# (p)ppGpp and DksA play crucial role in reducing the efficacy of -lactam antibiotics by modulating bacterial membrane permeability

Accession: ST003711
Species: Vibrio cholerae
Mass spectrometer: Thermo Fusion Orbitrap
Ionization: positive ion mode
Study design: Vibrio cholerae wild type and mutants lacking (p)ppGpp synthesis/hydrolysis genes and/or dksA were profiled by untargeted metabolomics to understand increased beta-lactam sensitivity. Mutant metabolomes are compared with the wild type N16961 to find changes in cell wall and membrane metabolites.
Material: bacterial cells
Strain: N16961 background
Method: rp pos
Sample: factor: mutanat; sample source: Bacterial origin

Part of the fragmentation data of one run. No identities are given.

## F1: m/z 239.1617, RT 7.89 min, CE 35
(239.1625 100%) (138.0275 22%)
(155.8837 18%) (223.9177 18%)
(185.1199 18%) (133.0801 17%)
(172.1630 17%) (123.8447 15%)

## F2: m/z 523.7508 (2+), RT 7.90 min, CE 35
(120.0813 100%) (262.1202 22%)
(173.5350 21%) (86.0970 20%)
(84.0810 15%) (149.9938 14%)
(523.7549 14%) (868.0293 14%)
(449.4324 13%) (960.5201 12%)
(217.0976 12%) (129.1026 12%)
(157.4523 12%) (149.9765 11%)
(834.3584 11%) (76.9062 11%)
(100.6762 11%) (204.3899 11%)
(340.3198 11%) (213.2363 10%)
(79.1772 10%) (69.5896 10%)
(58.8628 10%) (78.3002 10%)
(83.1477 9%) (110.3767 9%)
(77.9693 9%)

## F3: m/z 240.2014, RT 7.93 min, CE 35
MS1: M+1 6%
(73.2912 100%) (190.5898 98%)
(158.5681 98%) (84.8924 98%)
(113.0865 94%) (89.3038 94%)
(74.1772 91%) (161.6802 88%)

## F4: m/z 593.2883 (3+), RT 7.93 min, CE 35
(593.2905 100%) (355.0706 91%)
(216.0979 67%) (105.0661 65%)
(587.6163 52%) (86.0968 50%)
(110.0714 45%) (781.8879 42%)
(181.0612 41%) (285.0105 41%)
(782.3852 40%) (987.5577 37%)
(149.9941 34%) (149.9762 29%)
(130.3237 29%) (111.7933 29%)
(64.8367 27%) (817.7288 27%)
(184.3293 26%) (774.3789 26%)
(639.8044 26%) (224.4372 25%)
(57.2680 24%) (230.9998 24%)
(295.7554 24%) (177.5659 23%)
(178.4249 23%) (119.1261 23%)

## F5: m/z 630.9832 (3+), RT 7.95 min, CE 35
(86.0968 100%) (630.9839 64%)
(625.3148 22%) (564.2806 20%)
(110.0717 17%) (101.0712 16%)
(564.6140 16%) (593.2911 15%)
(72.0810 15%) (201.1242 15%)
(129.1027 15%) (173.1292 13%)
(285.1355 12%) (593.6239 12%)
(368.1945 12%) (84.0446 11%)
(499.2897 11%) (384.2054 10%)
(181.0613 10%) (624.9780 9%)
(105.0659 9%) (216.0985 9%)
(386.2064 8%) (558.2764 8%)
(782.3872 7%) (481.2747 7%)
(244.0942 7%) (347.2316 7%)

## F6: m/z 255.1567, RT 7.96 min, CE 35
(255.1574 100%) (69.0701 18%)
(81.0701 16%) (83.0857 11%)
(55.0545 10%) (121.1016 10%)
(97.1013 9%) (67.0545 9%)
(135.1174 8%) (57.0702 8%)
(71.0857 7%) (225.0438 6%)
(93.0700 6%) (246.7224 6%)
(95.0859 5%) (224.8275 5%)
(213.1096 5%) (96.1172 5%)
(120.9822 5%)

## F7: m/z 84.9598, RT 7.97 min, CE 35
(69.9793 100%) (51.4801 75%)

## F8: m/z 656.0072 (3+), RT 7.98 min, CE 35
(86.0968 100%) (132.1025 95%)
(219.1346 71%) (145.0977 67%)
(74.0603 34%) (874.4477 31%)
(173.0926 28%) (873.9464 28%)
(101.0713 21%) (173.1289 21%)
(60.0447 20%) (120.0812 18%)
(102.0551 17%) (758.9004 17%)
(464.7286 17%) (611.9751 17%)
(809.4228 17%) (650.0048 16%)
(173.5482 16%) (606.3073 15%)
(84.0447 14%) (70.0654 14%)
(201.1240 13%) (917.4628 13%)
(917.9672 12%) (605.9727 12%)
(582.9643 12%) (656.0086 12%)

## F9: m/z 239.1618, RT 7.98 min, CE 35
(239.1629 100%) (131.1096 22%)
(209.1431 19%) (222.0208 18%)
(75.9849 18%) (71.0840 17%)

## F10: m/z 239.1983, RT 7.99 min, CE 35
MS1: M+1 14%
(239.1991 100%) (133.8716 9%)
(222.2660 8%) (114.9558 7%)

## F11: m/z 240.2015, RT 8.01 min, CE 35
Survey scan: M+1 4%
(240.2024 100%) (163.1995 35%)
(66.9690 34%) (144.0795 33%)

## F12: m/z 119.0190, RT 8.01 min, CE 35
(64.5281 100%) (61.1232 92%)
(75.8122 89%) (77.5037 86%)
(91.6812 85%) (84.9194 85%)
(55.2209 84%) (53.5524 83%)
(57.9367 83%) (105.5573 83%)
(100.4355 79%) (54.2382 75%)
(55.2137 74%) (62.4562 72%)

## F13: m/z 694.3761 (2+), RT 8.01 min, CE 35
(694.3773 100%) (86.0968 41%)
(129.1029 19%) (173.5341 8%)
(84.0810 8%) (131.0817 4%)
(200.1398 4%) (159.0770 4%)
(294.7341 4%) (686.9285 4%)
(187.1453 4%) (891.9608 4%)
(1336.7452 4%) (1322.9419 4%)
(334.1085 4%) (1222.0485 4%)
(243.6126 4%) (389.8275 4%)
(190.2340 4%) (1207.7328 4%)
(74.8516 3%) (60.3124 3%)
(73.1610 3%) (57.6244 3%)
(327.8714 3%) (83.3377 3%)

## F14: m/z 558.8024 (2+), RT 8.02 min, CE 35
(86.0968 100%) (243.1347 35%)
(215.1394 35%) (345.2143 22%)
(70.0654 14%) (874.4706 14%)
(573.3297 14%) (307.3269 11%)
(664.3372 11%) (104.0530 10%)
(185.0396 10%) (132.4444 10%)
(124.0084 10%) (171.1133 10%)
(345.5582 10%) (184.6906 10%)
(437.1198 9%) (57.1432 9%)
(99.2016 9%) (553.3067 9%)
(67.6324 9%) (197.5681 9%)
(52.7757 9%) (174.4193 9%)
(62.3906 9%) (119.3540 9%)
(51.2756 9%) (93.5281 9%)

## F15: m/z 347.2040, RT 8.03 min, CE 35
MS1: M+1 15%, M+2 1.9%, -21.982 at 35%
(347.2051 100%) (301.1692 2%)
(128.8468 1%) (78.9193 1%)

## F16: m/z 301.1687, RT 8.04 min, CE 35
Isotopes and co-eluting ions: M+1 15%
(301.1699 100%) (84.9600 78%)
(56.9651 48%) (284.8545 31%)
(162.1765 29%) (183.7925 27%)
(273.1743 27%) (215.1326 26%)
(78.9164 25%) (52.0741 24%)

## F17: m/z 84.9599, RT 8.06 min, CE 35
(58.8309 100%) (53.3481 97%)

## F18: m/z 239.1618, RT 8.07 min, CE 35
(239.1624 100%) (164.9931 27%)
(57.0702 26%) (101.0068 22%)

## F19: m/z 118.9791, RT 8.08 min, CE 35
(69.0702 100%) (72.0445 85%)
(105.8649 80%) (112.9330 60%)

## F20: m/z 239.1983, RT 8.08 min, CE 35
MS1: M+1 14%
(239.1988 100%) (136.9870 8%)
(75.9541 8%)

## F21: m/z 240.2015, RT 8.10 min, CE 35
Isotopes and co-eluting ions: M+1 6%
(173.5341 100%) (78.8075 41%)
(240.2036 39%) (55.8501 38%)
(137.4595 37%) (75.2127 37%)
(52.1440 36%) (114.3137 36%)
(53.8435 34%) (64.8592 33%)
(70.7990 33%) (153.0762 32%)
(92.2781 32%) (171.8192 31%)
(57.4870 29%)

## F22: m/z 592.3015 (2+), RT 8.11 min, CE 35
(173.1288 100%) (187.0720 37%)
(201.1237 29%) (72.0809 22%)
(149.9948 22%) (110.0714 22%)
(149.9763 19%) (335.8846 18%)
(86.0967 17%) (617.1847 17%)
(82.9205 17%) (150.0045 16%)
(84.0446 15%) (288.6262 14%)
(1070.3134 14%) (410.1138 14%)
(592.3044 14%) (60.6258 13%)
(635.3470 13%) (801.4828 13%)
(59.5607 13%) (241.9881 13%)
(532.1263 13%) (85.6067 13%)
(445.1012 12%) (380.0677 12%)
(623.7979 12%) (75.9898 12%)

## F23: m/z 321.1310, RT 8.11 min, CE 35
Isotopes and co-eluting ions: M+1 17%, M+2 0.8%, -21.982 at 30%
(321.1321 100%)

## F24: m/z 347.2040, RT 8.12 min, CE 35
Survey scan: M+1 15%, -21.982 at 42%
(347.2053 100%) (328.4272 3%)
(53.7977 2%) (116.2417 2%)
(84.2347 2%) (72.3137 2%)
(103.3820 2%) (59.9566 2%)
(59.1561 2%) (139.4362 2%)

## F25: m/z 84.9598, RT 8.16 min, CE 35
(52.0955 100%) (83.2692 98%)
(58.6371 97%) (55.3182 89%)

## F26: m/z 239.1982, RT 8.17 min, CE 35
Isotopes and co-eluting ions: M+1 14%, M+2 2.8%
(239.1988 100%) (119.0858 10%)
(201.8486 9%) (89.9415 9%)
(84.0019 8%) (109.9301 8%)
(90.8853 8%) (118.9061 7%)

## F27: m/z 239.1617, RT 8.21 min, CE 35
(239.1626 100%) (61.2834 16%)
(91.5731 15%) (56.3885 14%)
(62.0800 13%)

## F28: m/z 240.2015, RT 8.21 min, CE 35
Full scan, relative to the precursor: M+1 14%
(240.2026 100%) (93.8590 42%)
(124.1010 34%) (55.0149 33%)
(56.0657 30%)

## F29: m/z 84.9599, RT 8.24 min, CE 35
(58.8521 100%) (56.2665 95%)
(51.9709 87%) (59.0517 85%)
(57.9985 83%)

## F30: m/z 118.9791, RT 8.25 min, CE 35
(69.0703 100%) (59.0162 69%)
(58.8928 61%) (106.8621 60%)
(90.8613 59%) (55.0643 53%)
